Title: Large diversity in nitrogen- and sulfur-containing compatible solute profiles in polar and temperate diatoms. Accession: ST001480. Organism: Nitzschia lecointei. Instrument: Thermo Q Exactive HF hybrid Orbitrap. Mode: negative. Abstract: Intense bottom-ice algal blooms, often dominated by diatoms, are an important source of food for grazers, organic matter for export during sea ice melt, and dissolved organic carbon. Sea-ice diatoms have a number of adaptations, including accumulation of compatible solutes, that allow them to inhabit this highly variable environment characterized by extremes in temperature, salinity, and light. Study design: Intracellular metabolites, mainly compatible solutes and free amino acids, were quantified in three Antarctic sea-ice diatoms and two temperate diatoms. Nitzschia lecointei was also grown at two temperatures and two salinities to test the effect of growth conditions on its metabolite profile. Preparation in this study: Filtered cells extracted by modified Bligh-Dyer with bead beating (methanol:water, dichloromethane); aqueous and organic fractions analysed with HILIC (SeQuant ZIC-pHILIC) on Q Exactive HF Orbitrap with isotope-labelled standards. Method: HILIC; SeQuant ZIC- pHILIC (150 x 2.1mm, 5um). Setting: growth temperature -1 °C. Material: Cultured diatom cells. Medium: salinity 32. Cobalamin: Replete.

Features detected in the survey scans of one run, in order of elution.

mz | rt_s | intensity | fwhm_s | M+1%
157.012 | 1137 | 1.0e5 | 12 | -
61.017 | 1138 | 3.1e5 | 16 | -
337.907 | 1138 | 1.2e5 | 16 | -
136.939 | 1138 | 1.1e5 | 8 | -
101.060 | 1138 | 9.9e4 | 8 | -
73.028 | 1139 | 1.3e5 | 6 | -
98.035 | 1139 | 9.3e4 | 8 | -
227.490 | 1140 | 2.0e5 | 8 | -
69.008 | 1140 | 1.5e5 | 6 | -
61.115 | 1143 | 6.6e5 | 11 | -
61.036 | 1143 | 3.8e5 | 18 | -
61.004 | 1143 | 2.2e5 | 34 | -
201.078 | 1143 | 2.0e5 | 26 | -
76.003 | 1143 | 1.4e5 | 8 | -
115.029 | 1143 | 1.1e5 | 18 | -
60.869 | 1144 | 7.3e5 | 6 | -
227.487 | 1145 | 2.2e5 | 28 | -
118.941 | 1145 | 1.3e5 | 9 | -
135.030 | 1146 | 1.3e5 | 16 | -
133.059 | 1146 | 1.3e5 | 44 | -
210.078 | 1146 | 1.3e5 | 24 | -
159.067 | 1148 | 5.0e5 | 14 | -
119.024 | 1148 | 2.9e5 | 19 | -
161.046 | 1148 | 2.4e5 | 6 | -
115.003 | 1148 | 1.2e5 | 17 | -
188.057 | 1148 | 1.2e5 | 15 | -
157.051 | 1149 | 5.9e5 | 9 | -
173.046 | 1149 | 2.6e5 | 6 | -
135.055 | 1149 | 1.7e5 | 81 | -
128.034 | 1150 | 1.7e5 | 51 | -
112.998 | 1150 | 1.4e5 | 12 | -
222.915 | 1150 | 9.5e4 | 8 | -
60.869 | 1152 | 6.7e5 | 5 | -
61.004 | 1152 | 1.4e5 | 8 | -
82.040 | 1152 | 5.8e5 | 11 | -
65.997 | 1152 | 5.7e5 | 10 | -
124.051 | 1152 | 5.2e5 | 5 | -
111.055 | 1152 | 4.7e5 | 5 | -
166.062 | 1152 | 2.7e5 | 11 | -
152.046 | 1152 | 2.6e5 | 12 | -
140.046 | 1152 | 2.5e5 | 7 | -
134.071 | 1152 | 1.9e5 | 28 | -
67.029 | 1152 | 1.8e5 | 6 | -
115.039 | 1152 | 1.5e5 | 55 | -
110.024 | 1152 | 1.4e5 | 24 | -
120.019 | 1152 | 1.3e5 | 16 | -
191.093 | 1152 | 1.2e5 | 11 | -
227.492 | 1153 | 1.6e5 | 13 | -
195.086 | 1153 | 1.1e5 | 6 | -
60.967 | 1156 | 6.4e5 | 5 | -
337.907 | 1156 | 1.4e5 | 11 | -
72.008 | 1157 | 1.5e5 | 19 | -
166.054 | 1157 | 1.3e5 | 17 | -
249.970 | 1158 | 1.3e5 | 23 | -
166.062 | 1158 | 1.2e5 | 5 | -
102.055 | 1159 | 1.0e5 | 10 | -
123.019 | 1161 | 1.3e5 | 8 | -
206.163 | 1161 | 9.5e4 | 8 | -
222.915 | 1161 | 8.7e4 | 6 | -
113.023 | 1161 | 8.6e4 | 8 | -
60.974 | 1162 | 1.7e5 | 15 | -
164.082 | 1162 | 1.2e5 | 12 | -
61.115 | 1163 | 5.6e5 | 6 | -
60.869 | 1163 | 5.5e5 | 16 | -
89.023 | 1163 | 1.1e5 | 9 | -
128.034 | 1164 | 1.9e5 | 38 | -
146.024 | 1165 | 1.0e5 | 8 | -
72.992 | 1166 | 1.7e5 | 29 | -
161.083 | 1166 | 1.4e5 | 8 | -
149.046 | 1167 | 3.2e5 | 10 | -
94.004 | 1167 | 2.1e5 | 6 | -
108.056 | 1167 | 1.2e5 | 7 | -
88.003 | 1169 | 1.2e5 | 17 | -
118.941 | 1169 | 1.1e5 | 10 | -
117.018 | 1171 | 1.8e5 | 28 | -
72.008 | 1171 | 1.6e5 | 7 | -
114.935 | 1171 | 1.6e5 | 12 | -
227.488 | 1172 | 2.1e5 | 32 | -
143.107 | 1173 | 1.5e5 | 20 | -
61.017 | 1174 | 5.4e5 | 8 | -
214.080 | 1174 | 1.9e5 | 47 | -
174.067 | 1175 | 1.7e5 | 10 | -
89.013 | 1175 | 1.7e5 | 10 | -
166.054 | 1175 | 1.2e5 | 20 | -
137.940 | 1175 | 1.0e5 | 8 | -
101.035 | 1175 | 7.7e4 | 10 | -
132.983 | 1176 | 6.3e5 | 225 | -
198.956 | 1176 | 9.7e4 | 11 | -
112.998 | 1177 | 1.3e5 | 5 | -
61.027 | 1178 | 3.6e5 | 54 | -
91.021 | 1178 | 1.3e5 | 46 | -
60.980 | 1179 | 5.0e5 | 8 | -
107.037 | 1179 | 1.3e5 | 6 | -
121.040 | 1180 | 5.0e5 | 8 | -
108.019 | 1180 | 4.6e5 | 6 | -
111.055 | 1180 | 4.5e5 | 9 | -
133.051 | 1180 | 4.5e5 | 13 | -
162.067 | 1180 | 4.0e5 | 6 | -
124.051 | 1180 | 3.9e5 | 13 | -
138.030 | 1180 | 2.0e5 | 28 | -
